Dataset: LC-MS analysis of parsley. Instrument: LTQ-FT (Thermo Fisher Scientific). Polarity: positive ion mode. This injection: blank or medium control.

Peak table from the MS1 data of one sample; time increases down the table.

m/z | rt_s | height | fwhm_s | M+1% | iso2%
558.5810 | 4394 | 2.5e4 | 27 | - | -
127.3373 | 4394 | 2.0e4 | 19 | - | -
552.8812 | 4395 | 1.0e5 | 27 | - | -
502.6250 | 4395 | 8.0e4 | 25 | - | -
502.6170 | 4395 | 6.8e4 | 22 | - | -
845.0786 | 4395 | 6.0e4 | 25 | - | -
253.0793 | 4395 | 5.9e4 | 13 | - | -
520.3392 | 4395 | 4.2e4 | 27 | - | -
960.9597 | 4395 | 4.0e4 | 29 | - | -
460.7379 | 4395 | 3.5e4 | 35 | - | -
425.2931 | 4395 | 3.4e4 | 37 | - | -
451.0710 | 4395 | 3.2e4 | 27 | - | -
505.1536 | 4395 | 3.2e4 | 8 | - | -
776.7156 | 4397 | 3.1e4 | 25 | - | -
595.0596 | 4399 | 4.9e4 | 19 | 37 | -
614.3010 | 4401 | 1.2e5 | 14 | - | -
552.8726 | 4401 | 1.0e5 | 14 | - | -
691.0847 | 4401 | 9.7e4 | 20 | - | -
394.9107 | 4401 | 4.3e4 | 10 | - | -
368.5840 | 4401 | 3.5e4 | 12 | - | -
425.2877 | 4401 | 3.2e4 | 10 | - | -
921.4393 | 4405 | 3.5e4 | 14 | - | -
691.1010 | 4411 | 3.6e4 | 8 | - | -
789.8260 | 4411 | 2.2e4 | 10 | - | -
614.3270 | 4420 | 2.0e4 | 21 | - | -
614.3019 | 4426 | 2.1e4 | 10 | - | -
552.8747 | 4426 | 2.0e4 | 10 | - | -
691.0888 | 4426 | 1.8e4 | 12 | - | -
614.3394 | 4436 | 2.0e4 | 10 | - | -
552.9057 | 4436 | 1.9e4 | 10 | - | -
387.1801 | 4448 | 3.6e4 | 23 | 19 | -
341.2505 | 4541 | 1.8e4 | 62 | 24 | -
253.0858 | 4607 | 3.5e4 | 30 | - | -
253.0858 | 4645 | 3.3e4 | 34 | - | -
327.2712 | 4668 | 1.9e4 | 47 | - | -
253.0858 | 4670 | 3.3e4 | 38 | - | -
327.2713 | 4681 | 2.0e4 | 38 | 24 | -
341.2505 | 4689 | 2.1e4 | 114 | - | -
614.3214 | 4692 | 1.8e4 | 23 | - | -
253.0857 | 4698 | 2.3e4 | 11 | - | -
253.0858 | 4707 | 2.5e4 | 15 | - | -
614.3460 | 4721 | 1.8e4 | 7 | - | -
341.2505 | 4726 | 2.1e4 | 38 | 28 | -
253.0858 | 4745 | 2.4e4 | 19 | - | -
253.0857 | 4757 | 2.8e4 | 17 | - | -
253.0858 | 4766 | 2.1e4 | 50 | - | -
358.3678 | 4785 | 3.1e4 | 17 | 21 | -
298.3468 | 4793 | 1.9e4 | 19 | 18 | -
314.3416 | 4804 | 1.8e4 | 15 | - | -
374.3627 | 4821 | 4.0e4 | 21 | 23 | -
253.0857 | 4823 | 2.0e4 | 17 | - | -
253.0858 | 4859 | 1.8e4 | 55 | 16 | -
614.3015 | 4868 | 1.8e4 | 30 | - | -
614.3264 | 4923 | 1.7e4 | 9 | - | -
327.2713 | 4933 | 2.9e4 | 180 | - | -
540.4257 | 4948 | 3.8e4 | 17 | 35 | 7
614.2979 | 4961 | 1.9e4 | 19 | - | -
614.2852 | 4965 | 1.8e4 | 15 | - | -
614.3023 | 4971 | 1.9e4 | 25 | - | -
341.2505 | 5016 | 3.3e4 | 326 | - | -
381.2430 | 5022 | 2.2e4 | 320 | - | -
614.3096 | 5037 | 1.8e4 | 59 | - | -
614.3108 | 5054 | 1.9e4 | 42 | - | -
614.3223 | 5084 | 1.9e4 | 17 | - | -
341.2505 | 5092 | 2.3e4 | 51 | - | -
614.3025 | 5113 | 1.9e4 | 13 | - | -
614.3124 | 5120 | 2.0e4 | 9 | - | -
614.2912 | 5124 | 1.9e4 | 32 | - | -
341.2506 | 5135 | 2.1e4 | 130 | - | -
468.4409 | 5145 | 2.6e4 | 17 | 37 | -
614.2995 | 5148 | 2.0e4 | 51 | - | -
614.3192 | 5154 | 2.0e4 | 11 | - | -
552.8856 | 5154 | 1.9e4 | 6 | - | -
552.8715 | 5177 | 1.8e4 | 41 | - | -
614.3091 | 5186 | 2.1e4 | 73 | - | -
552.8876 | 5197 | 1.8e4 | 9 | - | -
614.3147 | 5210 | 2.0e4 | 19 | - | -
614.2904 | 5218 | 1.8e4 | 11 | - | -
614.3083 | 5254 | 1.8e4 | 24 | - | -
614.2989 | 5276 | 2.1e4 | 41 | - | -
568.4570 | 5283 | 1.1e5 | 17 | 30 | 4
614.2826 | 5294 | 1.9e4 | 21 | - | -
614.2904 | 5304 | 2.0e4 | 28 | - | -
552.8631 | 5304 | 1.7e4 | 21 | - | -
691.0707 | 5315 | 1.7e4 | 36 | - | -
614.2758 | 5317 | 1.8e4 | 24 | - | -
614.2815 | 5332 | 1.8e4 | 13 | - | -
614.2969 | 5336 | 2.0e4 | 23 | - | -
552.8685 | 5336 | 1.9e4 | 21 | - | -
614.3256 | 5343 | 2.2e4 | 17 | - | -
327.2713 | 5345 | 4.8e4 | 424 | - | -
552.8729 | 5355 | 1.8e4 | 13 | - | -
614.3110 | 5360 | 1.8e4 | 15 | - | -
614.2945 | 5370 | 2.1e4 | 15 | - | -
691.0945 | 5379 | 1.9e4 | 25 | - | -
282.2790 | 5381 | 3.2e4 | 25 | - | -
552.8838 | 5389 | 2.0e4 | 23 | - | -
552.8779 | 5391 | 2.0e4 | 27 | - | -
282.2790 | 5395 | 3.2e4 | 17 | 23 | -
614.3174 | 5397 | 2.0e4 | 15 | - | -
